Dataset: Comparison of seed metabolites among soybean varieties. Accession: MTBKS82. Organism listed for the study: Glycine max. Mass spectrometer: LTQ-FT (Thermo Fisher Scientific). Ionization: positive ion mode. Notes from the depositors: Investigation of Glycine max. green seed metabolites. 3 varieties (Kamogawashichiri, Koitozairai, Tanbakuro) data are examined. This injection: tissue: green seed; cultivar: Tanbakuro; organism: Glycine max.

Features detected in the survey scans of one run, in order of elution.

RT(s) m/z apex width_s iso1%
3069 378.050 8.2e2 21 -
3069 377.031 7.2e2 43 -
3072 1132.834 1.6e3 192 -
3072 380.027 1.0e3 200 -
3072 1103.620 8.5e2 24 -
3075 378.016 2.6e3 27 -
3075 1133.710 2.3e3 168 -
3075 1132.649 1.7e3 119 79
3075 1140.572 1.5e3 38 -
3075 379.031 9.8e2 105 -
3075 873.556 7.7e2 25 -
3077 607.266 1.4e3 192 -
3077 1125.713 1.3e3 27 -
3077 810.396 1.0e3 16 -
3077 1118.869 9.8e2 24 -
3077 376.010 7.3e2 36 -
3080 1132.791 2.3e3 239 -
3080 1118.647 2.2e3 27 -
3080 871.652 9.5e2 32 -
3080 711.479 9.5e2 27 -
3080 609.230 7.7e2 29 -
3083 871.601 2.2e3 33 -
3083 794.537 1.8e3 41 53
3083 1147.759 1.2e3 76 -
3083 1123.787 9.5e2 25 -
3085 728.523 2.3e3 148 -
3085 794.602 1.8e3 52 -
3085 808.594 1.8e3 33 -
3085 683.464 1.1e3 44 -
3085 1133.882 7.8e2 25 -
3089 716.454 2.0e3 122 -
3089 656.525 1.3e3 52 -
3089 778.583 1.1e3 30 -
3089 117.589 9.8e2 78 -
3091 376.019 2.7e3 41 -
3091 794.558 1.1e3 46 -
3091 616.475 9.3e2 22 -
3094 814.560 9.3e2 19 -
3094 616.530 9.3e2 28 -
3094 236.179 7.3e2 30 -
3097 778.555 3.4e3 73 -
3097 1118.632 2.1e3 86 59
3097 1102.623 1.5e3 25 -
3097 777.578 1.3e3 49 -
3097 777.594 7.3e2 21 -
3102 711.460 1.2e3 16 -
3102 626.279 1.1e3 37 -
3102 615.461 9.6e2 32 -
3102 379.031 8.0e2 33 -
3105 1119.782 2.4e3 94 -
3105 1104.708 2.0e3 143 -
3105 1123.621 1.5e3 33 -
3105 717.475 1.1e3 46 -
3105 609.243 1.0e3 89 -
3105 609.230 7.4e2 16 -
3107 956.631 3.4e3 35 -
3107 1118.598 1.2e3 158 86
3107 1119.630 1.1e3 70 -
3110 1132.706 2.2e3 43 -
3110 1102.536 1.4e3 85 -
3110 599.426 1.2e3 24 -
3110 550.829 9.9e2 62 -
3110 742.540 8.6e2 27 -
3113 1118.776 4.3e3 70 -
3113 1101.751 3.3e3 302 -
3113 615.473 2.0e3 43 -
3113 1102.613 1.7e3 115 59
3113 617.421 1.6e3 16 -
3113 1125.715 1.4e3 21 -
3113 378.045 1.4e3 19 -
3113 1101.830 1.3e3 19 -
3113 1119.868 1.2e3 76 -
3115 236.184 2.9e3 37 -
3115 939.606 1.7e3 38 -
3115 1119.831 1.7e3 21 -
3115 615.515 1.3e3 16 -
3115 378.050 1.0e3 35 -
3115 559.342 9.8e2 105 91
3115 599.386 9.4e2 21 -
3118 957.635 3.1e3 37 31
3118 609.266 1.4e3 112 -
3118 304.641 1.1e3 57 -
3118 693.417 9.0e2 13 -
3123 378.016 2.9e3 43 -
3123 687.497 1.1e3 38 -
3126 379.030 8.1e2 27 -
3129 699.596 1.8e3 97 -
3129 377.031 7.7e2 58 -
3131 1101.533 2.0e3 128 -
3134 378.038 4.1e3 48 -
3134 550.839 8.5e2 19 -
3134 435.781 7.9e2 13 -
3137 810.438 9.8e2 16 -
3139 1118.778 2.8e3 153 -
3139 716.509 1.5e3 27 -
3139 188.016 1.3e3 35 -
3142 694.453 2.8e3 142 -
3142 1123.780 1.9e3 34 -
3142 1118.550 1.5e3 13 88
3142 1494.541 1.5e3 27 -
3142 189.014 1.0e3 31 -
3142 1123.862 8.7e2 53 -
3142 1103.632 7.4e2 24 -
3145 378.016 2.7e3 19 -
3145 569.829 9.1e2 26 -
3147 1118.858 1.5e3 104 -
3147 683.465 1.4e3 35 -
3147 188.017 1.3e3 19 -
3147 810.459 1.1e3 52 -
3147 1125.600 9.7e2 16 -
3150 376.054 1.1e3 94 -
3150 376.009 8.2e2 66 -
3153 711.479 1.2e3 94 -
3153 117.589 1.0e3 53 -
3155 304.634 1.1e3 21 -
3158 378.042 2.9e3 61 -
3158 1118.631 2.0e3 10 -
3161 693.449 5.0e3 170 -
3161 810.870 9.3e2 32 -
3161 391.287 8.3e2 21 -
3161 716.472 7.5e2 30 -
3163 376.019 2.6e3 64 -
3163 380.038 2.0e3 370 -
3163 304.641 1.1e3 35 -
3166 710.475 3.1e3 99 -
3166 377.041 3.1e3 52 -
3166 1119.636 1.2e3 48 -
3166 1139.478 8.6e2 37 -
3168 693.416 9.5e2 31 -
3171 1140.704 2.1e3 19 -
3171 1125.600 1.2e3 31 -
3171 609.229 1.1e3 44 -
3171 810.350 1.0e3 20 -
3171 1119.600 9.9e2 45 -
3173 1124.711 4.6e3 110 -
3173 378.016 2.7e3 42 -
3173 1124.741 2.6e3 153 -
3173 379.029 1.2e3 33 -
3173 1121.643 1.1e3 17 -
3173 380.047 8.5e2 19 -
3173 871.452 8.4e2 72 -
3175 871.554 4.9e3 196 -
3175 871.627 3.9e3 210 -
3175 872.502 1.5e3 140 -
3175 379.044 1.3e3 43 -
3175 1125.515 1.2e3 102 -
3175 873.533 1.0e3 39 -
3175 610.260 9.8e2 95 -
3175 1141.621 9.6e2 22 -
3175 1123.434 9.1e2 22 -
3175 1102.832 8.5e2 65 -
3178 188.017 1.3e3 75 -
3178 1125.560 1.1e3 73 -
3180 874.584 2.2e3 102 -
3180 559.343 9.7e2 19 -
3180 1133.795 9.1e2 19 -
3182 1126.687 2.1e3 156 -
3182 1146.756 1.5e3 63 -
3182 873.556 1.2e3 29 -
3182 376.010 1.0e3 12 -
3182 1125.749 9.3e2 30 -
3182 1103.756 9.3e2 22 -
3185 377.041 2.8e3 116 -
3185 871.499 2.1e3 177 -
3185 382.029 1.8e3 58 -
3185 117.590 1.2e3 59 -
3185 1120.699 1.2e3 17 -
3185 872.652 1.0e3 29 -
3185 609.267 1.0e3 46 -
3185 1123.864 9.9e2 24 -
3187 562.321 1.0e3 42 -
3187 810.442 9.1e2 46 -
3187 435.801 9.0e2 41 -
3190 378.021 2.8e3 637 -
3190 376.032 2.5e3 741 -
3190 309.998 1.4e3 15 -
3190 1119.815 9.1e2 10 -
3192 1141.708 1.1e3 12 -
3192 561.837 9.5e2 39 -
3195 871.600 4.7e3 174 -
3195 872.629 2.8e3 188 -
3195 1121.731 1.3e3 30 -
3197 796.593 1.3e3 42 -
3197 885.588 8.7e2 17 -
3197 885.612 8.2e2 30 -
3202 1123.736 3.6e3 145 -
3202 378.016 2.8e3 15 -
3202 1123.593 2.8e3 140 -
3202 376.048 1.8e3 216 -
3202 435.775 1.6e3 94 -
3202 1494.559 1.4e3 39 -
3202 607.265 1.2e3 49 -
3204 1125.747 1.2e3 41 -
3204 561.842 9.5e2 13 -
3204 235.189 8.3e2 22 -
3207 665.526 4.8e3 43 -
3207 256.264 1.8e3 11 -
3210 806.383 2.8e3 46 -
3210 431.352 2.4e3 51 -
3210 256.263 1.9e3 16 -
